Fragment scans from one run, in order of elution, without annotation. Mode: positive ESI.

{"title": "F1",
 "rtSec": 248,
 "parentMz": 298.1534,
 "x": [130.072,132.049,156.049,158.062,159.070,160.070,172.077,173.079,184.073,197.081,200.108,210.093,251.081,296.209],
 "h": [13,14,13,15,100,50,61,20,30,13,12,19,13,18]}

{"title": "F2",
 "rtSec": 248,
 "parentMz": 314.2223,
 "x": [158.065,159.070,172.077,174.040,175.067,183.076,184.076,188.077,196.080,203.031,210.093,296.200,297.202,312.204],
 "h": [11,82,22,11,33,23,26,21,12,12,44,100,14,13]}

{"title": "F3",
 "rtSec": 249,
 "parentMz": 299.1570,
 "x": [158.060,159.072,160.086,172.076,178.049,179.045,184.073,186.091,198.102,216.113,224.113,247.087,296.207,297.204],
 "h": [19,76,17,100,16,17,22,36,36,20,23,26,33,30]}

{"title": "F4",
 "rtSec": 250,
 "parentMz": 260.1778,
 "x": [146.063,147.070,174.056,175.066,176.070,188.073,189.079],
 "h": [14,16,2,100,10,15,4]}

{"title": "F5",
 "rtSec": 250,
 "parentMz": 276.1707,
 "x": [146.064,147.069,159.070,160.072,162.056,172.078,175.064,176.071,186.084,188.072,189.075,202.091,273.205,274.184],
 "h": [6,12,20,6,5,11,58,7,6,18,6,8,8,100]}

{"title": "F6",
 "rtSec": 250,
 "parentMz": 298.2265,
 "x": [120.052,147.073,159.069,160.079,161.053,172.077,173.079,184.088,198.111,210.093,225.144,255.167,267.041,296.203],
 "h": [15,18,55,18,13,100,20,24,15,32,15,14,14,36]}

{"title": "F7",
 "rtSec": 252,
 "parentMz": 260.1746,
 "x": [146.063,147.071,175.067,176.070,188.075,189.080],
 "h": [13,19,100,10,19,4]}

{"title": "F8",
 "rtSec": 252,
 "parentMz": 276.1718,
 "x": [146.063,147.068,159.074,160.073,162.061,172.079,175.066,176.070,186.095,188.072,189.082,202.091,273.208,274.185],
 "h": [12,14,28,9,5,9,74,7,11,25,7,12,11,100]}

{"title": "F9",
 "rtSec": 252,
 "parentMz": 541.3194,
 "x": [152.983,260.165,261.169,262.045,270.191,272.203,273.219,277.177,282.147,283.148,284.206,285.213,286.182,291.079],
 "h": [11,44,25,10,62,70,12,14,45,20,26,21,100,16]}

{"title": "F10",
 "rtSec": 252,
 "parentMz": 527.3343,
 "x": [185.091,187.065,215.140,258.189,260.171,269.056,270.187,271.198,272.199,357.186,381.262,382.271,384.062,398.065],
 "h": [5,4,3,5,13,3,100,8,17,4,4,3,3,3]}

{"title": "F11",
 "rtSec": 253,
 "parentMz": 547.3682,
 "x": [159.068,160.080,184.069,188.081,198.094,201.074,217.070,260.169,261.177,272.203,286.181,287.187,288.197,289.199],
 "h": [7,4,4,4,6,4,4,27,8,9,100,19,67,14]}

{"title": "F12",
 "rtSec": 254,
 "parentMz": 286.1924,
 "x": [146.064,158.065,159.071,160.075,162.058,172.079,175.066,183.071,184.079,185.084,186.069,188.073,198.095,199.099],
 "h": [15,38,94,17,33,48,46,32,100,21,18,15,96,24]}

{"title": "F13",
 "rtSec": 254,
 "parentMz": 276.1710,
 "x": [146.064,147.070,158.063,159.071,160.076,172.077,175.066,176.070,186.094,188.074,189.078,202.091,273.208,274.186],
 "h": [15,11,4,9,3,5,100,5,4,15,5,17,7,72]}

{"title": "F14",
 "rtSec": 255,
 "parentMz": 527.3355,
 "x": [159.073,173.083,198.103,211.132,258.191,267.167,268.168,270.189,271.197,272.203,318.069,331.149,357.188,381.262],
 "h": [9,4,6,12,4,5,6,100,11,14,5,6,14,11]}

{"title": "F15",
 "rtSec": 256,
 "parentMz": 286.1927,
 "x": [146.062,158.063,159.071,160.075,162.058,172.078,175.064,183.072,184.080,185.084,188.075,198.095,212.110,240.141],
 "h": [14,20,84,13,21,33,28,22,67,22,12,100,19,12]}

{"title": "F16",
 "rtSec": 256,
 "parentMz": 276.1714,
 "x": [146.061,147.069,159.071,160.074,162.057,172.078,175.065,176.069,186.093,188.073,189.080,202.090,273.208,274.185],
 "h": [6,8,18,7,5,7,100,13,9,19,5,14,9,83]}

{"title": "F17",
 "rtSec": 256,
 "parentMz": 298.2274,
 "x": [146.063,158.066,159.071,160.077,162.062,172.078,173.087,175.051,176.064,184.079,188.074,201.119,253.186,296.197],
 "h": [7,6,53,12,7,100,6,8,7,8,6,7,8,19]}

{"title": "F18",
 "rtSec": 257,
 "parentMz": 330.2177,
 "x": [140.010,158.062,159.065,171.068,176.073,182.095,184.079,185.086,186.063,204.059,254.110,310.210,312.198,313.204],
 "h": [8,10,12,9,10,10,21,14,16,9,9,9,100,27]}

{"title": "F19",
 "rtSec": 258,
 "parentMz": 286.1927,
 "x": [146.064,158.062,159.071,160.077,162.058,172.078,175.065,183.071,184.079,185.084,188.074,198.094,199.098,212.111],
 "h": [13,37,84,15,25,55,29,16,81,30,17,100,18,15]}

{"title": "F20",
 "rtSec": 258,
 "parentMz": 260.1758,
 "x": [130.065,146.063,147.071,174.058,175.066,176.070,186.058,187.062,188.073,189.077,200.074,201.081,202.088,258.153],
 "h": [4,18,11,8,68,11,100,15,17,7,8,3,8,64]}

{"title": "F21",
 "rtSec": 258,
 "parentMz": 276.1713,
 "x": [146.063,147.070,158.062,159.070,160.073,162.059,172.076,175.066,176.070,186.093,188.074,273.208,274.184,276.167],
 "h": [5,4,5,23,5,6,5,39,6,11,7,8,100,8]}

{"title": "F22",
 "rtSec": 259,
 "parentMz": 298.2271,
 "x": [159.071,160.075,161.073,172.078,173.083,175.066,176.071,184.072,185.084,186.090,198.094,210.094,213.107,296.202],
 "h": [60,12,7,100,16,15,10,10,13,9,17,13,10,21]}

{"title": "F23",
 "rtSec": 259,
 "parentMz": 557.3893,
 "x": [159.077,198.112,202.088,239.089,270.188,271.189,272.203,273.207,274.183,275.229,284.198,286.181,287.182,288.197],
 "h": [6,4,6,4,100,13,57,10,4,4,5,85,21,36]}

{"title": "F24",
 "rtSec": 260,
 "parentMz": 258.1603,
 "x": [130.069,146.063,147.070,159.070,174.057,175.066,176.071,186.058,187.061,188.073,189.079,200.075,201.079,202.090],
 "h": [3,20,12,3,7,80,8,100,15,19,6,6,4,5]}

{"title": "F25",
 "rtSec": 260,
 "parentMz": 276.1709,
 "x": [147.066,159.069,160.074,173.080,174.066,175.066,176.070,186.098,188.073,189.081,201.078,202.090,273.208,274.186],
 "h": [6,7,6,3,3,40,6,4,16,3,3,6,19,100]}

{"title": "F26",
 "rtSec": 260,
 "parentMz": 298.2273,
 "x": [130.072,145.050,158.062,159.072,160.075,172.078,173.081,183.071,184.073,186.099,198.092,199.105,212.113,296.207],
 "h": [11,11,19,92,20,100,28,18,11,16,12,12,20,16]}

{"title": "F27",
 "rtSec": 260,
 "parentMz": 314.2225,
 "x": [79.047,159.070,162.058,172.077,175.065,184.084,198.095,200.073,203.095,216.107,245.168,270.187,296.200,298.225],
 "h": [35,64,100,92,76,48,96,34,29,76,30,42,32,40]}

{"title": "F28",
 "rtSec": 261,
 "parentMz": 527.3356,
 "x": [187.061,211.124,257.178,258.158,270.188,271.188,272.201,273.221,287.145,288.201,303.175,357.191,381.261,433.859],
 "h": [6,6,6,11,100,15,25,7,6,9,6,7,11,8]}

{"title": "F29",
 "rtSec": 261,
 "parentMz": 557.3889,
 "x": [162.051,184.079,185.087,270.192,271.191,272.203,273.204,275.113,284.204,286.184,287.188,288.197,289.207,544.842],
 "h": [4,4,4,91,15,65,7,4,5,100,14,34,4,4]}

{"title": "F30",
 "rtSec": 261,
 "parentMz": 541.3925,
 "x": [185.087,270.189,271.193,272.204,273.206,286.181,288.199],
 "h": [2,100,30,54,13,2,2]}

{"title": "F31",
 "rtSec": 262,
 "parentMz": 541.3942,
 "x": [159.071,185.085,270.189,271.191,272.204,273.207,286.188],
 "h": [2,3,100,15,78,9,2]}

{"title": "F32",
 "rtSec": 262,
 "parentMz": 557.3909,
 "x": [159.076,212.094,237.102,268.174,270.188,271.192,272.207,273.206,284.204,286.184,287.181,288.202,289.208,298.217],
 "h": [4,3,3,4,100,22,79,13,9,69,10,44,10,3]}

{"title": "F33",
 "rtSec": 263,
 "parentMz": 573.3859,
 "x": [159.073,172.071,198.094,213.079,272.203,286.182,287.190,288.200,289.203,298.229,300.199,301.203,327.298,355.666],
 "h": [13,8,9,7,9,90,38,100,26,8,13,15,10,8]}

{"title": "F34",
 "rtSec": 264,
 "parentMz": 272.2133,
 "x": [145.054,158.063,159.071,160.075,168.083,172.079,173.084,175.066,184.079,185.085,186.091,198.093,199.099,270.189],
 "h": [2,4,100,12,7,57,10,5,64,29,12,8,3,92]}

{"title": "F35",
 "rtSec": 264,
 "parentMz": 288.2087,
 "x": [158.063,159.071,160.074,162.058,172.079,175.065,176.071,183.071,184.077,185.085,186.091,198.093,199.098,286.183],
 "h": [21,100,13,28,37,25,11,12,42,10,26,42,11,94]}

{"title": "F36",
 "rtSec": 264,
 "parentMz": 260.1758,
 "x": [129.065,130.076,146.062,147.072,159.043,162.055,174.055,175.066,176.067,186.058,187.060,188.073,189.074,258.152],
 "h": [2,3,13,16,2,4,5,100,16,21,4,18,4,15]}

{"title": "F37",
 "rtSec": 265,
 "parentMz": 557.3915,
 "x": [83.098,159.072,184.074,185.088,270.188,271.190,272.203,273.207,274.203,286.186,287.190,288.200,289.204,306.078],
 "h": [2,5,3,3,92,27,70,10,2,100,7,53,15,2]}

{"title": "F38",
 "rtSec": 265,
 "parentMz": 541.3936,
 "x": [159.063,270.189,271.191,272.203,273.207,286.186,288.203,465.975],
 "h": [2,100,27,63,14,2,4,3]}

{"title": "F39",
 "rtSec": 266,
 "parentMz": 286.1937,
 "x": [158.063,159.071,160.075,162.058,172.078,175.066,183.071,184.078,185.085,186.085,198.094,199.097,212.109,240.142],
 "h": [32,100,13,27,44,26,27,82,25,18,93,15,12,14]}

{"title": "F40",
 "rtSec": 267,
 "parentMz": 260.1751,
 "x": [104.052,146.059,147.071,159.071,162.053,175.066,176.070,186.058,187.062,188.074,189.082,200.108,201.083,258.155],
 "h": [4,22,27,6,5,100,24,18,5,22,6,4,4,9]}

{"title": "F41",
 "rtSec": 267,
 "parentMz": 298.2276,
 "x": [146.062,158.062,159.071,160.077,172.079,173.083,174.089,175.068,184.073,185.083,186.091,198.095,199.099,296.203],
 "h": [8,18,100,18,86,16,10,11,13,7,10,13,10,14]}

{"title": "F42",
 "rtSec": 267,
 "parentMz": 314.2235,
 "x": [146.062,158.062,159.070,160.076,162.058,172.076,174.054,175.063,183.072,184.075,196.073,202.094,230.116,296.197],
 "h": [29,97,62,36,33,100,35,59,32,49,47,27,30,31]}

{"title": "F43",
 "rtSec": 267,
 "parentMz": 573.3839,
 "x": [198.093,286.183,287.186,288.199,289.201],
 "h": [2,100,20,29,9]}

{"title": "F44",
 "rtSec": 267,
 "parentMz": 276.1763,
 "x": [146.063,147.070,159.067,160.073,175.065,176.069,188.074,189.079,273.207,274.185],
 "h": [3,5,3,2,34,4,8,3,7,100]}

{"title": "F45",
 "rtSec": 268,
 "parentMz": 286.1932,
 "x": [158.063,159.071,162.058,172.078,175.066,176.072,183.071,184.079,185.085,186.084,188.073,198.094,199.098,284.204],
 "h": [22,100,19,42,47,11,20,58,18,18,15,71,14,12]}

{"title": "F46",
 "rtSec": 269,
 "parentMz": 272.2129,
 "x": [147.070,158.063,159.071,160.074,168.083,172.079,173.084,175.066,184.079,185.085,186.091,188.074,198.093,270.190],
 "h": [3,4,69,11,7,40,9,12,74,39,14,2,4,100]}

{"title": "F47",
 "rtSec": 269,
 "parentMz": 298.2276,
 "x": [158.063,159.072,160.074,172.079,173.084,184.080,186.094,188.069,196.078,197.082,198.094,199.101,210.093,296.207],
 "h": [12,100,18,87,40,27,11,7,7,12,29,15,9,35]}

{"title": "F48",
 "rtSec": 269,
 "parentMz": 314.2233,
 "x": [146.063,158.066,159.071,160.075,172.079,174.060,175.064,176.074,183.073,184.076,188.078,198.093,216.106,296.203],
 "h": [22,26,100,21,92,18,18,28,15,36,25,39,22,15]}

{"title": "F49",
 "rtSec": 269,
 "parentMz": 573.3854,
 "x": [162.056,184.078,198.094,202.079,226.132,270.187,284.203,286.185,287.188,288.199,289.203,298.218,300.205,302.100],
 "h": [7,6,5,5,6,5,11,83,12,100,16,9,7,5]}

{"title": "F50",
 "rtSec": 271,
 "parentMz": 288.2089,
 "x": [146.062,147.070,158.064,159.072,160.075,162.059,172.079,175.066,176.070,186.092,188.075,198.095,214.125,286.185],
 "h": [6,7,15,100,15,28,39,74,10,33,22,7,7,38]}

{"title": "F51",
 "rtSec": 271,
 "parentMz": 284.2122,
 "x": [158.061,159.071,160.078,172.079,173.084,175.065,183.070,184.080,186.061,188.076,198.094,199.098,200.099,212.111],
 "h": [13,100,31,49,11,32,12,24,31,7,40,9,8,13]}

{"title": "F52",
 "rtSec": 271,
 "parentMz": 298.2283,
 "x": [131.048,158.060,159.071,160.074,162.057,172.080,173.087,183.077,184.082,186.090,198.095,210.098,212.110,296.207],
 "h": [4,6,100,23,5,74,19,5,9,5,24,5,6,16]}

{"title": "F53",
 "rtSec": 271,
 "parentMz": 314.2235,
 "x": [158.057,159.070,160.081,162.060,172.077,173.080,175.065,176.075,184.081,185.085,188.069,202.091,210.094,230.124],
 "h": [21,100,39,24,83,49,47,31,70,37,34,29,25,27]}

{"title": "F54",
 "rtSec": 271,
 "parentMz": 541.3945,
 "x": [185.089,270.190,271.192,272.205,273.208],
 "h": [2,100,20,75,9]}

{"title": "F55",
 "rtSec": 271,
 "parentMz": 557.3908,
 "x": [270.188,271.190,272.204,273.208,284.203,285.205,286.180,288.198,289.196,294.187],
 "h": [83,14,100,8,24,8,5,36,2,2]}

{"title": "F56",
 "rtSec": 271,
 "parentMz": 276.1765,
 "x": [146.063,147.070,159.071,160.074,161.078,172.079,173.082,174.080,175.066,176.066,187.095,188.074,273.208,274.204],
 "h": [4,6,25,45,17,11,17,6,25,6,4,6,100,92]}

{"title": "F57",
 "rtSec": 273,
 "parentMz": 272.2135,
 "x": [158.063,159.072,160.075,168.084,172.080,173.085,184.079,185.086,186.093,270.190],
 "h": [2,100,10,2,50,11,25,10,7,27]}

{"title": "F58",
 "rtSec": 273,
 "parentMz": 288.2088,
 "x": [146.062,147.071,158.060,159.071,160.073,162.058,172.078,173.085,175.066,176.070,186.091,188.074,270.188,286.184],
 "h": [5,7,11,100,10,23,28,7,45,9,25,10,8,24]}

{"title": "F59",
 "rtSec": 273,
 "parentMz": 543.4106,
 "x": [270.188,271.193,272.204,273.206,288.201],
 "h": [19,6,100,14,2]}

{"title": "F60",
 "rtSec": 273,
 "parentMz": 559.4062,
 "x": [159.068,270.185,272.204,273.209,288.199,289.202],
 "h": [3,18,100,17,52,12]}

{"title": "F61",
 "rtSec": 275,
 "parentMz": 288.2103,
 "x": [147.071,158.063,159.072,160.074,162.058,172.079,173.084,175.066,176.071,186.094,187.096,188.074,270.188,286.184],
 "h": [4,11,100,9,19,27,5,25,5,25,4,6,6,6]}

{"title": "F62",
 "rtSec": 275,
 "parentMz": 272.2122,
 "x": [130.068,146.065,159.071,160.073,168.083,172.079,173.086,175.067,184.078,185.085,187.075,188.072,198.094,270.187],
 "h": [5,8,100,21,6,52,11,16,42,41,5,9,8,78]}

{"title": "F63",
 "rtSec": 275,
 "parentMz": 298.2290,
 "x": [158.063,159.071,160.077,172.079,173.086,183.067,184.075,185.084,186.091,198.093,210.094,212.110,214.122,296.203],
 "h": [8,90,15,100,20,4,7,3,11,11,8,4,4,22]}

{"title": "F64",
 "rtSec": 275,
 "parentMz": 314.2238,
 "x": [158.063,159.069,160.076,162.058,172.078,174.060,175.066,176.072,183.073,184.077,186.093,188.073,198.094,296.201],
 "h": [34,100,26,26,45,19,41,25,28,56,19,20,38,38]}

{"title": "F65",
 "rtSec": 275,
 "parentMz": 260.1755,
 "x": [97.067,130.065,133.056,146.061,147.073,159.071,172.077,175.067,176.071,186.062,187.069,188.075,189.084,258.153],
 "h": [5,9,5,10,30,8,7,100,13,15,6,43,9,6]}

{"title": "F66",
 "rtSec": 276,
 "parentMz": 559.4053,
 "x": [129.056,153.101,159.073,269.213,270.191,272.203,273.207,274.170,288.199,289.202,298.219,299.211,305.198,380.162],
 "h": [8,5,11,5,35,58,10,6,100,20,14,7,6,6]}

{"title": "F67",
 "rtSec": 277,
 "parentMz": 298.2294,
 "x": [130.067,145.054,158.064,159.071,160.076,172.079,173.085,184.077,185.087,186.094,198.092,199.099,210.094,296.203],
 "h": [4,3,4,90,9,100,22,10,2,7,7,3,5,13]}

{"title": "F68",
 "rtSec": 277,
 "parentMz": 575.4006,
 "x": [286.181,288.199,289.201,290.206],
 "h": [10,100,23,2]}

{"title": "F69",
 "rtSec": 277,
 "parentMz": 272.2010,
 "x": [146.064,147.073,159.071,160.073,172.079,175.065,176.069,184.079,185.083,186.059,188.074,199.101,200.075,270.188],
 "h": [24,14,72,24,48,66,14,62,37,86,22,14,16,100]}

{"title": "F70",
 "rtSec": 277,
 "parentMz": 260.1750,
 "x": [90.047,146.061,147.071,159.070,161.049,175.066,176.071,177.078,186.055,187.060,188.072,189.075,190.084,258.156],
 "h": [6,10,37,5,5,100,25,4,7,9,9,5,5,9]}

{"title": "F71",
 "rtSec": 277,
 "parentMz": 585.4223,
 "x": [140.985,159.065,186.090,245.028,286.212,287.209,288.200,289.202,296.206,298.219,299.224,300.218,314.213,329.145],
 "h": [3,4,5,3,5,3,18,10,19,100,17,5,8,3]}

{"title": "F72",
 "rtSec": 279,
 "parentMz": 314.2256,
 "x": [158.062,159.071,160.077,162.059,172.079,173.083,174.057,175.067,176.073,184.080,188.073,198.097,216.106,296.206],
 "h": [21,100,20,20,85,10,14,30,13,29,10,12,17,16]}

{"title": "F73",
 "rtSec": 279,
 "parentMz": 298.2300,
 "x": [130.068,145.057,146.064,158.063,159.072,160.076,172.080,173.084,184.079,186.096,198.096,199.100,210.097,296.206],
 "h": [3,4,4,7,100,12,99,26,11,11,6,6,5,20]}

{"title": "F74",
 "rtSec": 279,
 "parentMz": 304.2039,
 "x": [83.051,148.072,158.067,159.068,172.081,173.083,175.066,176.073,177.072,186.088,202.052,217.099,263.120,302.208],
 "h": [14,10,15,33,14,10,100,18,10,16,30,11,10,31]}

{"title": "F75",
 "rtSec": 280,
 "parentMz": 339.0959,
 "x": [72.991,126.026,146.055,158.065,160.045,173.058,182.052,186.060,187.065,188.051,190.037,191.037,279.059,337.179],
 "h": [15,12,9,18,100,13,9,65,14,14,99,17,12,14]}

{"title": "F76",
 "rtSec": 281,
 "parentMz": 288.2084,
 "x": [146.063,147.071,159.070,174.058,175.067,176.071,186.058,187.061,188.074,189.080,200.079,202.089,286.189],
 "h": [14,15,4,5,100,13,33,3,23,7,3,5,37]}

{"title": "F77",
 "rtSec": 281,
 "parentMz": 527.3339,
 "x": [211.136,228.987,230.146,263.110,289.190,309.186,314.217,329.134,357.191,365.177,381.260,382.272,413.291,525.283],
 "h": [56,11,9,11,10,10,21,14,50,11,100,17,12,10]}

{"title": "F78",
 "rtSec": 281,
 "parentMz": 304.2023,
 "x": [159.071,160.075,162.062,172.075,175.065,176.069,186.091,188.070,202.085,229.151,230.117,255.077,301.201,302.208],
 "h": [37,9,17,16,86,19,12,26,27,9,12,13,11,100]}

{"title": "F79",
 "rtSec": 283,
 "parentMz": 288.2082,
 "x": [146.063,147.070,159.069,172.077,174.058,175.066,176.070,186.058,187.062,188.074,189.078,200.075,202.088,286.186],
 "h": [11,15,3,3,5,100,11,37,5,23,7,5,5,55]}

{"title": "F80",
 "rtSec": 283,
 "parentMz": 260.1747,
 "x": [81.031,104.046,134.086,146.066,147.069,159.065,174.057,175.064,176.064,186.059,187.065,188.074,201.083,258.148],
 "h": [12,12,15,40,25,16,18,100,12,29,29,31,13,14]}

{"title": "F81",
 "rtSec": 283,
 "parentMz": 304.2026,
 "x": [144.076,159.070,172.081,173.085,174.066,175.065,176.067,186.082,188.073,189.075,202.094,214.091,216.113,302.215],
 "h": [8,31,19,13,14,100,20,9,12,8,24,11,6,62]}

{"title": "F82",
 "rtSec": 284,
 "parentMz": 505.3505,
 "x": [83.051,93.072,96.090,97.068,107.084,111.118,130.130,135.119,153.130,171.140,172.141,181.149,298.223,384.162],
 "h": [6,6,6,17,6,7,4,47,100,44,5,5,6,6]}

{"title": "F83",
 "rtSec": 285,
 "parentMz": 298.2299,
 "x": [145.056,158.063,159.071,160.075,172.079,173.084,184.078,185.087,186.093,198.093,199.100,200.109,210.094,296.205],
 "h": [4,4,100,11,100,22,8,3,7,8,4,3,5,10]}

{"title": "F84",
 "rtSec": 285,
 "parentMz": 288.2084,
 "x": [146.063,147.071,159.071,172.077,174.060,175.066,176.069,186.058,187.060,188.074,189.078,200.077,202.090,286.187],
 "h": [11,14,3,3,4,100,8,34,5,24,7,3,5,55]}

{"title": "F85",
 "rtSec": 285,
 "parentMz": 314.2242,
 "x": [146.064,158.063,159.070,160.074,162.057,172.078,174.060,175.065,176.074,184.077,188.072,196.077,198.094,312.207],
 "h": [20,30,100,22,22,91,24,37,18,77,28,23,23,21]}

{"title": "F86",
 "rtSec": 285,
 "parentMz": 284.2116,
 "x": [146.063,147.069,159.071,172.077,174.059,175.066,184.081,185.085,186.058,187.062,188.074,200.076,201.083,202.091],
 "h": [20,6,9,9,9,40,15,8,100,7,15,7,8,6]}

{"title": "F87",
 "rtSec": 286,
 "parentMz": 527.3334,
 "x": [143.074,187.056,211.133,288.188,289.208,296.190,298.214,299.226,333.996,357.194,358.191,381.266,391.164,525.305],
 "h": [9,9,36,11,10,7,11,7,7,54,10,100,7,8]}

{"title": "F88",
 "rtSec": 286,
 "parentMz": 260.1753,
 "x": [146.062,147.067,148.080,158.070,172.070,174.049,175.066,176.064,186.069,187.056,188.074,189.084,197.099,258.157],
 "h": [16,36,10,11,8,14,100,21,12,8,24,13,12,37]}

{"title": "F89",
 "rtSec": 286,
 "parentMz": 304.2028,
 "x": [146.116,159.070,162.057,171.035,172.085,175.066,186.061,187.099,188.078,189.084,202.091,284.185,301.228,302.208],
 "h": [9,16,21,9,13,100,9,10,16,8,10,15,14,53]}

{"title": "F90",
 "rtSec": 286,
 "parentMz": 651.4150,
 "x": [83.050,97.067,111.118,135.118,153.059,153.129,154.130,171.141,172.143,189.075,189.145,239.096,275.114,293.127],
 "h": [8,12,9,30,7,78,10,100,13,5,7,9,7,11]}

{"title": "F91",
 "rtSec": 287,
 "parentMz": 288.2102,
 "x": [146.063,147.071,174.058,175.066,176.069,186.059,188.074,189.079,202.090,286.185],
 "h": [10,15,2,100,10,12,22,6,4,21]}

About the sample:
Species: Pseudomonas aeruginosa
Instrument: microTOF LC
Study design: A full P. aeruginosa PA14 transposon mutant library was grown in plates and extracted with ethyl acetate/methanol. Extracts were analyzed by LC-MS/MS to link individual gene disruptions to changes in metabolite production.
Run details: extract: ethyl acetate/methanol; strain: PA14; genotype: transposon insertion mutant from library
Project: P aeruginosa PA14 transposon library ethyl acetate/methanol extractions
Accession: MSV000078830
